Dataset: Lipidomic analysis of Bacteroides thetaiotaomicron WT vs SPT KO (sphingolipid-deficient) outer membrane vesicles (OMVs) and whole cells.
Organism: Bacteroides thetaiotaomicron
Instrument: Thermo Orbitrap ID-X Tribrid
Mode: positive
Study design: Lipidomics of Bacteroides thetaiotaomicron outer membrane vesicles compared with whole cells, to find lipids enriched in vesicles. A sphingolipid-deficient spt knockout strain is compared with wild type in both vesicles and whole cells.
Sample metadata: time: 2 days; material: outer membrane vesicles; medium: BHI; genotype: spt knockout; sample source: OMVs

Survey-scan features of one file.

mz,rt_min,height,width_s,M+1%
453.442,7.17,1.5e5,3,31
505.299,7.17,8.2e4,14,31
630.411,7.18,1.6e5,6,34
714.363,7.18,6.2e4,7,40
652.392,7.18,5.2e4,6,42
509.351,7.19,6.0e4,13,37
505.329,7.19,5.9e4,3,-
692.381,7.19,5.8e4,6,40
579.460,7.19,4.7e4,4,-
498.346,7.19,2.4e5,15,-
467.410,7.19,7.8e4,6,44
463.309,7.20,8.1e4,15,30
646.376,7.20,6.3e4,6,41
481.320,7.20,5.4e4,9,-
887.637,7.21,7.9e4,9,63
495.335,7.21,4.7e4,16,-
653.442,7.21,7.7e4,3,56
907.643,7.21,6.7e4,3,89
477.325,7.21,6.3e4,13,-
711.495,7.21,6.3e4,2,54
519.275,7.21,5.9e4,12,-
439.355,7.23,2.3e5,3,35
799.435,7.23,1.2e5,4,42
861.405,7.24,1.4e5,4,48
923.376,7.24,7.9e4,3,43
875.421,7.24,6.1e4,4,68
367.336,7.24,5.5e4,3,-
937.391,7.24,5.5e4,3,44
1224.816,7.26,1.4e5,3,89
842.579,7.26,1.3e5,3,50
599.463,7.26,1.1e5,4,49
334.865,7.26,5.1e4,48,-
540.426,7.27,1.3e5,3,37
694.033,7.27,5.0e4,9,-
680.450,7.30,1.7e5,4,37
436.851,7.30,5.3e4,59,-
491.350,7.31,1.3e5,3,32
693.531,7.31,7.8e4,7,45
451.357,7.31,7.8e4,3,38
682.448,7.33,2.6e5,3,37
449.360,7.33,9.6e4,3,28
427.378,7.33,8.9e4,3,39
442.868,7.34,9.4e4,80,-
374.880,7.35,6.3e4,79,-
456.883,7.35,5.6e4,77,-
450.873,7.36,7.7e4,40,-
530.837,7.36,5.4e4,96,-
460.868,7.38,5.9e4,96,-
467.292,7.39,2.4e5,3,31
445.310,7.39,1.3e5,3,37
551.329,7.42,6.8e4,2,35
720.413,7.43,1.7e5,4,32
796.367,7.43,1.4e5,4,43
810.382,7.43,8.8e4,4,37
1243.881,7.43,8.7e4,2,65
764.350,7.43,7.3e4,3,-
745.369,7.43,6.5e4,4,-
846.353,7.43,5.7e4,3,46
666.408,7.43,3.1e5,3,38
790.350,7.43,1.6e5,3,44
804.365,7.43,1.1e5,4,33
641.418,7.43,9.4e4,2,64
832.338,7.43,8.1e4,3,42
872.352,7.43,7.6e4,3,-
734.396,7.43,7.5e4,4,-
900.325,7.43,5.7e4,2,-
681.386,7.43,5.7e4,3,92
908.324,7.43,5.1e4,3,-
742.395,7.44,1.4e5,4,32
858.337,7.44,6.5e4,3,56
723.387,7.44,6.0e4,3,37
349.673,7.45,6.2e4,3,-
702.214,7.45,1.6e5,3,61
580.550,7.45,5.6e4,4,-
493.387,7.46,1.4e5,4,29
593.475,7.47,7.3e4,5,37
483.345,7.47,6.0e4,8,-
634.445,7.47,5.7e4,4,-
722.553,7.48,5.1e4,6,84
595.468,7.49,6.2e4,6,-
635.461,7.49,8.0e4,6,-
630.505,7.49,5.2e4,6,-
569.454,7.50,6.4e4,3,-
552.197,7.50,5.2e4,4,-
875.421,7.51,2.1e5,5,44
937.392,7.51,1.1e5,5,40
889.437,7.51,8.2e4,6,54
813.450,7.52,1.6e5,5,49
951.407,7.52,7.8e4,4,43
943.408,7.52,7.8e4,4,58
957.424,7.52,5.4e4,4,47
549.449,7.53,5.0e4,6,49
505.290,7.53,9.9e4,3,31
527.272,7.53,4.7e4,3,-
651.426,7.54,7.2e4,6,37
694.466,7.58,2.0e5,5,35
579.546,7.58,1.2e5,4,50
581.562,7.58,7.4e4,6,-
516.426,7.58,4.8e4,3,-
569.385,7.60,1.6e5,3,34
214.918,7.60,1.4e5,146,-
564.429,7.60,7.4e4,3,-
648.460,7.61,1.1e5,8,36
503.455,7.63,2.3e5,3,31
312.910,7.63,6.3e4,14,-
526.447,7.67,2.1e5,3,30
824.398,7.71,1.1e5,4,52
886.368,7.71,1.1e5,4,33
914.341,7.71,6.8e4,4,-
659.288,7.71,5.5e4,48,-
729.457,7.71,5.2e4,5,-
1040.127,7.71,5.2e4,2,105
827.373,7.71,4.6e4,4,-
734.429,7.71,3.2e5,4,36
804.365,7.71,2.8e5,4,36
655.434,7.71,2.8e5,2,71
810.382,7.71,2.2e5,4,34
695.402,7.71,1.4e5,2,105
684.410,7.71,1.4e5,2,63
748.412,7.71,1.4e5,3,28
666.425,7.71,1.3e5,3,69
778.366,7.71,1.2e5,4,45
1293.894,7.71,1.1e5,2,87
737.403,7.71,1.0e5,3,46
379.248,7.71,9.5e4,4,-
356.681,7.71,9.5e4,3,47
467.410,7.71,9.2e4,7,-
1337.859,7.71,9.0e4,2,74
878.369,7.71,8.9e4,3,38
521.258,7.71,8.8e4,6,42
908.324,7.71,7.8e4,4,38
1006.133,7.71,7.3e4,2,83
922.339,7.71,7.0e4,3,36
1309.860,7.71,6.7e4,2,59
711.409,7.71,6.6e4,2,74
860.369,7.71,6.4e4,7,45
768.922,7.71,6.4e4,2,-
821.355,7.71,5.8e4,4,-
1315.878,7.71,5.7e4,2,-
928.356,7.71,5.5e4,3,-
888.341,7.71,5.3e4,4,88
973.160,7.71,4.8e4,2,144
756.410,7.72,2.3e5,4,35
818.381,7.72,1.8e5,4,36
677.416,7.72,1.3e5,3,74
846.353,7.72,1.3e5,4,37
872.353,7.72,1.0e5,3,46
759.385,7.72,9.9e4,4,47
698.476,7.72,5.6e4,3,-
765.402,7.72,5.3e4,2,-
892.385,7.72,5.3e4,2,-
828.341,7.72,4.7e4,4,-
508.405,7.73,1.8e5,8,17
957.424,7.75,6.7e4,5,55
769.424,7.75,4.8e4,5,-
889.437,7.76,2.6e5,4,44
903.452,7.76,1.2e5,3,44
965.423,7.76,1.1e5,3,37
728.955,7.76,6.2e4,6,-
906.427,7.76,5.6e4,4,42
665.441,7.76,2.5e5,6,35
644.521,7.76,2.3e5,6,36
609.484,7.76,2.0e5,6,42
827.466,7.76,1.8e5,4,51
951.407,7.76,1.4e5,4,44
824.458,7.76,7.0e4,3,53
971.440,7.76,5.3e4,4,-
583.470,7.77,3.0e5,3,45
671.458,7.77,1.0e5,6,-
563.465,7.77,6.5e4,4,-
502.447,7.77,6.3e4,7,-
795.400,7.77,5.5e4,3,44
993.395,7.77,4.7e4,4,53
368.389,7.78,2.0e5,3,29
662.501,7.78,1.5e5,3,46
778.539,7.78,5.7e4,3,54
684.483,7.78,5.5e4,3,53
390.371,7.79,7.8e4,3,-
801.416,7.81,4.7e4,6,-
698.499,7.82,3.0e5,3,45
733.429,7.82,1.1e5,6,-
708.481,7.83,2.3e5,4,42
572.825,7.83,5.0e4,11,-
597.484,7.84,6.6e4,7,46
478.839,7.85,6.5e4,11,-
442.868,7.85,9.3e4,14,-
428.852,7.85,8.2e4,12,-
667.562,7.87,4.8e4,4,38
504.838,7.89,7.4e4,11,-
562.444,7.89,6.4e4,6,-
298.894,7.89,5.3e4,11,-
495.489,7.90,1.0e5,4,37
485.857,7.91,4.9e4,12,-
581.421,7.92,5.6e4,4,-
663.479,7.93,7.6e4,3,-
449.342,7.95,2.9e5,3,36
503.350,7.95,1.0e5,3,34
662.476,7.95,1.9e5,7,-
892.385,7.95,8.0e4,5,-
533.294,7.96,8.5e4,16,-
928.356,7.97,6.1e4,5,-
636.365,7.97,5.2e4,5,-
838.413,7.97,1.2e5,5,55
363.688,7.97,1.1e5,5,39
835.371,7.97,6.1e4,4,-
535.273,7.97,5.0e4,7,-
748.445,7.98,3.2e5,7,39
818.381,7.98,2.6e5,4,49
824.398,7.98,2.4e5,5,41
762.427,7.98,1.2e5,5,-
773.401,7.98,1.1e5,4,55
900.384,7.98,1.0e5,4,43
1365.891,7.98,9.7e4,2,86
1027.157,7.98,7.8e4,2,127
756.913,7.98,6.7e4,4,-
1061.150,7.98,6.2e4,2,127
746.381,7.98,5.9e4,4,-
1030.165,7.98,4.9e4,2,68
740.402,7.98,4.9e4,2,60
770.426,7.99,2.7e5,4,44
1321.926,7.99,1.8e5,2,76
709.417,7.99,1.8e5,4,74
691.431,7.99,1.6e5,4,81
792.382,7.99,1.2e5,5,48
886.368,7.99,1.1e5,4,40
751.419,7.99,1.1e5,4,34
635.362,7.99,8.9e4,7,-
874.384,7.99,8.2e4,4,54
477.369,7.99,7.8e4,11,-
708.529,7.99,7.2e4,3,-
1343.908,7.99,6.9e4,3,111
1005.175,7.99,6.6e4,2,126
386.691,7.99,6.5e4,4,-
936.355,7.99,6.5e4,5,55
994.184,7.99,6.3e4,2,113
1016.165,7.99,6.3e4,2,121
653.318,7.99,6.1e4,5,31
763.920,7.99,5.8e4,3,-
1337.891,7.99,5.7e4,3,99
759.419,7.99,5.7e4,4,-
1024.149,7.99,5.6e4,2,99
761.396,7.99,5.0e4,3,-
724.399,7.99,4.7e4,5,-
680.440,7.99,1.9e5,3,70
832.396,7.99,1.8e5,4,43
698.426,7.99,1.6e5,3,83
860.369,7.99,1.3e5,5,59
922.339,7.99,7.2e4,4,47
651.511,7.99,5.9e4,3,-
902.357,7.99,5.5e4,5,88
942.372,7.99,5.0e4,4,-
1363.384,7.99,5.0e4,2,-
802.398,7.99,4.7e4,2,-
795.390,7.99,4.7e4,2,-
725.425,8.00,7.3e4,4,94
779.417,8.00,5.5e4,3,-
567.438,8.00,5.1e4,3,-
841.388,8.00,4.9e4,5,-
826.544,8.01,7.7e4,3,53
1019.846,8.01,2.1e5,2,61
522.597,8.01,1.5e5,3,42
939.726,8.01,1.5e5,5,61
607.577,8.01,9.7e4,5,40
704.934,8.01,7.8e4,3,47
549.488,8.01,5.9e4,4,56
742.971,8.01,5.4e4,5,63
1328.926,8.01,5.3e4,2,-
611.536,8.01,5.1e4,5,-
285.242,8.02,2.1e5,3,18
271.227,8.02,1.7e5,3,-
1290.979,8.02,1.1e5,3,89
683.940,8.02,8.2e4,4,75
675.958,8.02,6.6e4,5,110
979.438,8.02,6.4e4,4,-
499.436,8.02,6.4e4,3,-
782.938,8.02,4.7e4,2,86
927.389,8.02,4.7e4,4,-
903.452,8.02,1.8e5,4,53
823.431,8.02,1.4e5,4,45
815.432,8.02,1.4e5,4,39
664.967,8.02,1.2e5,5,89
965.422,8.02,1.1e5,4,45
877.403,8.02,7.2e4,4,-
757.461,8.02,6.7e4,3,103
1475.967,8.02,6.7e4,2,61
1299.039,8.02,6.1e4,2,85
660.484,8.02,5.6e4,2,-
913.373,8.02,5.1e4,4,56
971.440,8.02,5.0e4,3,74
778.455,8.02,4.9e4,2,68
685.474,8.03,2.9e5,4,45
841.482,8.03,1.6e5,4,39
761.460,8.03,1.1e5,4,47
917.468,8.03,7.7e4,3,56
753.462,8.03,7.3e4,4,76
536.467,8.03,7.1e4,3,-
891.418,8.03,6.6e4,3,-
851.404,8.03,6.6e4,4,51
1303.996,8.03,6.5e4,2,-
1319.960,8.03,5.7e4,2,93
700.451,8.03,5.4e4,2,-
809.415,8.04,1.7e5,4,47
829.448,8.04,8.3e4,4,37
679.959,8.04,6.1e4,2,-
1007.411,8.04,4.7e4,3,-
764.435,8.04,6.6e4,3,42
605.352,8.05,4.7e4,12,-
620.465,8.08,5.3e4,4,36
722.497,8.09,1.3e5,4,53
470.840,8.09,5.9e4,10,-
611.500,8.10,2.4e5,4,44
536.854,8.10,5.5e4,10,-
360.865,8.10,5.0e4,11,-
474.884,8.10,9.7e4,10,-
428.852,8.10,8.3e4,10,-
609.593,8.10,6.6e4,6,45
490.822,8.10,4.9e4,8,-
484.856,8.12,5.4e4,11,-
443.280,8.13,1.2e5,9,-
334.865,8.13,4.9e4,9,-
456.883,8.13,4.8e4,10,-
478.839,8.14,5.4e4,9,-
380.897,8.14,5.2e4,12,-
607.577,8.14,1.2e5,3,40
776.233,8.15,1.5e5,3,64
449.342,8.16,5.4e4,4,-
664.524,8.16,7.3e4,2,-
949.795,8.18,8.2e4,2,52
1039.983,8.18,4.7e4,2,-
681.578,8.18,1.2e5,3,46
1019.005,8.18,6.5e4,2,-
547.460,8.18,5.9e4,3,37
1018.002,8.18,5.6e4,2,-
676.491,8.20,2.9e5,7,41
625.515,8.20,1.4e5,3,45
576.460,8.21,1.5e5,4,36
874.385,8.21,1.1e5,7,36
906.401,8.21,7.7e4,8,60
592.425,8.21,6.7e4,4,-
916.373,8.21,6.4e4,6,80
855.404,8.21,4.9e4,5,61
846.412,8.22,1.6e5,4,56
776.443,8.22,1.1e5,4,39
914.399,8.22,9.0e4,5,60
680.546,8.22,7.9e4,3,-
739.441,8.22,7.7e4,3,80
888.400,8.22,7.0e4,4,63
950.370,8.22,6.1e4,8,43
393.699,8.22,5.9e4,6,-
777.936,8.22,5.8e4,3,-
1116.669,8.22,5.8e4,2,-
736.433,8.22,5.3e4,3,-
784.442,8.22,2.6e5,4,35
694.456,8.22,2.3e5,3,68
838.413,8.22,2.0e5,7,56
705.447,8.22,1.9e5,2,60
1349.957,8.22,1.7e5,2,104
852.429,8.22,1.2e5,6,40
900.384,8.22,1.2e5,3,34
787.416,8.22,1.1e5,6,45
765.434,8.22,1.1e5,6,65
1371.941,8.22,9.1e4,2,107
370.696,8.22,9.0e4,4,39
1048.180,8.22,8.5e4,2,95
722.544,8.22,7.9e4,2,-
1365.922,8.22,7.5e4,2,94
1026.198,8.22,7.5e4,2,125
849.386,8.22,7.0e4,3,-
1037.189,8.22,6.5e4,2,129
1015.207,8.22,6.5e4,2,125
942.372,8.22,6.1e4,8,55
547.433,8.22,5.9e4,7,-
773.936,8.22,5.7e4,3,-
1051.690,8.22,5.5e4,2,-
1082.675,8.22,5.4e4,2,-
791.420,8.22,5.1e4,3,-
1029.701,8.22,4.7e4,3,-
832.397,8.23,2.8e5,6,39
723.433,8.23,1.7e5,3,86
712.442,8.23,1.6e5,3,59
689.973,8.23,1.6e5,2,67
806.397,8.23,1.2e5,7,41
1393.921,8.23,9.9e4,2,124
1340.991,8.23,9.9e4,2,74
1021.715,8.23,9.8e4,2,102
1040.691,8.23,7.9e4,2,95
770.928,8.23,7.5e4,3,-
1043.696,8.23,6.7e4,2,105
936.355,8.23,6.6e4,7,79
1332.027,8.23,5.9e4,2,-
1010.723,8.23,5.4e4,2,124
765.943,8.23,4.9e4,2,145
551.504,8.23,3.3e5,4,43
678.982,8.23,3.1e5,2,86
811.534,8.23,2.8e5,5,48
697.956,8.23,1.6e5,3,88
1356.957,8.23,1.2e5,2,59
718.950,8.23,1.2e5,3,96
837.446,8.23,1.1e5,4,41
833.515,8.23,1.0e5,4,45
